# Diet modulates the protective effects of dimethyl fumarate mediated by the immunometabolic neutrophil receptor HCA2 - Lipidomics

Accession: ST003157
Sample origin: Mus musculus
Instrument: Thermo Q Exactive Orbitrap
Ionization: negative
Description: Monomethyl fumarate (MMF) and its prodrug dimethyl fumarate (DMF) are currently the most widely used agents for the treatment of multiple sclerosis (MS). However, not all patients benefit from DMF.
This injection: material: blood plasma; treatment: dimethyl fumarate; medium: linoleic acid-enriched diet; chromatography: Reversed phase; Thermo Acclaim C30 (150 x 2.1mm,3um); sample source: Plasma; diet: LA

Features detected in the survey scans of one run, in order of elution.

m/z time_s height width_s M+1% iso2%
789.580 492 1.2e5 26 - -
1474.843 496 6.5e5 16 81 39
928.527 496 1.8e5 13 - -
778.540 496 1.4e5 13 - -
734.533 496 1.4e5 13 - -
906.548 496 1.3e5 13 - -
1080.540 496 1.1e5 13 - -
936.521 498 9.2e5 12 49 -
1221.782 498 6.6e5 12 - -
1004.508 498 5.0e5 13 54 -
856.533 498 4.4e5 12 - -
1072.495 498 2.9e5 13 39 -
1012.553 498 2.3e5 16 56 -
946.477 498 2.0e5 12 - -
1014.463 498 1.8e5 12 - -
1082.450 498 1.6e5 13 - -
1786.073 498 1.0e5 19 - -
1855.066 498 9.6e4 16 - -
1788.074 498 7.5e4 19 - -
738.509 501 2.8e5 15 - -
849.615 501 2.0e5 24 - -
1792.095 505 6.1e5 14 144 71
2532.667 505 5.1e5 14 - -
1802.051 505 3.7e5 15 97 -
1594.104 505 3.7e5 9 - -
1674.099 505 3.7e5 13 86 -
1064.480 505 3.5e5 27 - -
1010.505 505 3.5e5 14 - -
810.567 505 3.4e5 17 40 -
1571.108 505 2.2e5 19 - -
1702.120 505 1.5e5 12 - -
2428.673 507 9.4e5 10 - -
747.637 507 8.7e5 14 - -
1632.120 507 8.5e5 21 102 78
791.590 507 7.3e5 14 - -
1689.101 507 6.7e5 18 101 78
840.532 507 5.4e5 18 54 47
1504.112 507 5.1e5 14 - -
867.548 507 3.3e5 21 - -
1620.119 507 2.9e5 14 - -
932.565 507 2.5e5 18 - -
1758.090 507 2.4e5 21 72 -
1861.084 507 1.8e5 14 - -
1546.096 507 1.5e5 13 - -
770.510 507 1.4e5 15 - -
1570.113 507 1.2e5 15 - -
2385.694 511 8.1e5 14 65 54
688.493 511 7.0e5 14 50 -
2489.687 511 4.9e5 14 - -
893.497 511 4.1e5 18 47 -
2453.681 511 3.0e5 14 - -
2430.666 511 3.0e5 14 - -
1587.106 511 3.0e5 14 - -
737.537 511 2.9e5 14 - -
908.518 511 1.7e5 14 - -
1750.120 515 7.7e5 15 75 -
890.593 515 5.6e5 15 55 -
745.503 515 4.9e5 21 - -
746.501 515 4.5e5 15 - -
1665.094 515 3.5e5 18 119 53
1715.110 515 3.5e5 18 - -
1625.078 515 2.9e5 27 - -
1649.132 515 2.6e5 15 - -
2327.648 515 2.4e5 14 - -
2455.669 515 1.7e5 18 - -
818.517 519 6.6e5 15 - -
846.588 519 6.6e5 15 - -
920.604 519 3.1e5 15 - -
383.353 519 2.3e5 21 - -
820.612 519 2.1e5 18 - -
1547.098 522 2.4e5 25 107 -
902.592 526 7.5e5 29 66 -
978.523 526 1.6e5 21 - -
2289.640 529 8.0e5 10 - -
1564.199 529 7.5e5 14 90 -
2407.646 529 6.6e5 18 157 73
1532.087 529 6.2e5 14 72 -
557.457 529 4.2e5 17 - -
2315.655 529 3.5e5 28 136 -
1604.092 529 2.8e5 10 - -
2440.676 529 2.7e5 32 - -
1754.051 532 9.4e5 18 82 -
767.486 532 8.8e5 15 - -
1623.139 532 7.9e5 11 - -
1632.116 532 6.7e5 14 106 -
2291.653 532 5.8e5 24 - -
817.533 532 4.8e5 15 - -
974.495 532 4.3e5 18 - -
810.567 532 3.5e5 14 - -
1436.078 532 3.0e5 14 - -
1746.102 532 2.2e5 14 - -
1744.095 536 4.3e5 21 - -
2434.660 536 3.5e5 21 - -
896.602 540 8.8e5 12 - -
1652.113 540 7.8e5 18 106 -
869.556 540 4.1e5 18 - -
1679.121 544 9.9e5 35 - -
1498.106 544 9.2e5 14 - -
1502.123 544 7.3e5 17 - -
865.582 544 4.9e5 11 - -
257.748 547 8.2e5 9 - -
1631.120 547 7.5e5 13 - -
2388.676 547 7.4e5 9 - -
1604.142 547 6.8e5 13 80 -
950.495 547 4.0e5 17 - -
2357.683 547 2.5e5 25 - -
746.549 547 2.1e5 24 - -
689.561 550 7.3e5 17 - -
794.532 550 6.8e5 13 49 -
962.506 550 6.7e5 17 - -
2401.670 550 4.8e5 10 - -
747.518 550 4.2e5 29 - -
844.571 550 3.9e5 13 - -
1577.121 550 3.8e5 13 66 -
697.481 550 3.3e5 17 - -
2331.689 550 3.2e5 21 196 -
260.415 550 3.2e5 13 - -
883.535 554 9.4e5 21 - -
343.995 554 9.2e5 18 - -
674.514 554 9.0e5 11 - -
1643.111 554 8.6e5 18 114 -
809.518 554 8.5e5 11 83 -
819.551 554 8.3e5 17 50 -
2411.674 554 8.0e5 24 127 -
2394.697 554 6.7e5 36 161 -
834.565 554 5.6e5 18 - -
616.499 554 5.5e5 14 - -
1667.111 554 5.1e5 21 143 -
848.545 554 5.0e5 35 - -
559.473 554 4.0e5 29 - -
1601.153 554 3.9e5 15 - -
724.575 554 3.8e5 11 - -
746.513 554 2.5e5 29 - -
2255.644 554 2.2e5 21 - -
769.502 558 3.9e5 15 - -
1732.066 558 3.3e5 18 93 -
988.520 558 2.4e5 15 - -
2479.661 558 2.1e5 15 - -
876.577 561 9.6e5 18 - -
974.507 561 8.4e5 33 55 -
2437.687 561 7.9e5 21 133 92
2463.703 561 4.6e5 21 83 75
818.543 561 4.5e5 22 - -
2307.658 561 2.7e5 21 - -
2402.667 561 2.7e5 15 131 -
1548.100 565 9.4e5 15 96 59
964.551 565 9.0e5 15 - -
1593.094 565 8.4e5 15 90 -
1722.112 565 5.8e5 18 90 49
361.163 565 3.9e5 32 - -
849.548 565 2.6e5 18 - -
1042.495 565 2.2e5 15 - -
860.582 565 2.2e5 15 - -
2507.680 565 2.2e5 21 - -
832.511 568 9.2e5 15 - -
938.537 568 7.7e5 15 40 -
701.560 568 3.8e5 18 - -
890.591 568 3.5e5 14 - -
767.537 568 3.1e5 25 - -
910.454 568 2.5e5 15 - -
1623.148 572 5.7e5 11 134 -
734.536 572 3.0e5 14 - -
2407.712 572 2.5e5 28 - -
1648.149 572 2.3e5 39 - -
1718.158 572 2.2e5 32 - -
2390.752 576 8.8e5 15 99 -
2444.720 576 7.7e5 15 161 -
1649.168 576 7.5e5 14 99 63
1704.141 576 7.4e5 22 109 -
2365.747 576 7.4e5 11 - -
2419.719 576 7.3e5 26 118 -
998.505 576 6.4e5 11 - -
896.602 576 4.5e5 18 - -
842.547 576 3.8e5 15 - -
1499.090 576 3.6e5 22 - -
2470.731 576 3.5e5 15 89 -
2487.704 576 3.3e5 26 74 -
2450.698 576 3.3e5 33 135 -
2461.697 576 1.9e5 26 98 -
1751.120 576 1.7e5 32 - -
852.491 579 8.7e5 18 - -
1761.112 579 8.2e5 22 75 87
771.563 579 6.4e5 15 - -
2489.714 579 6.0e5 18 72 -
2500.689 579 5.9e5 15 190 -
2524.696 579 5.5e5 18 166 -
829.663 579 5.2e5 25 - -
852.645 579 4.9e5 15 - -
1598.134 579 4.6e5 22 101 -
828.682 579 4.3e5 15 - -
2426.685 579 4.0e5 11 84 93
1631.196 579 3.3e5 15 120 -
1601.061 579 3.3e5 18 - -
2520.677 579 3.1e5 22 141 94
2544.671 579 2.4e5 22 183 -
2511.690 579 2.2e5 15 116 -
1711.100 579 1.7e5 36 - -
2589.668 579 1.4e5 29 - -
869.568 579 1.3e5 21 - -
1686.169 583 6.5e5 18 98 -
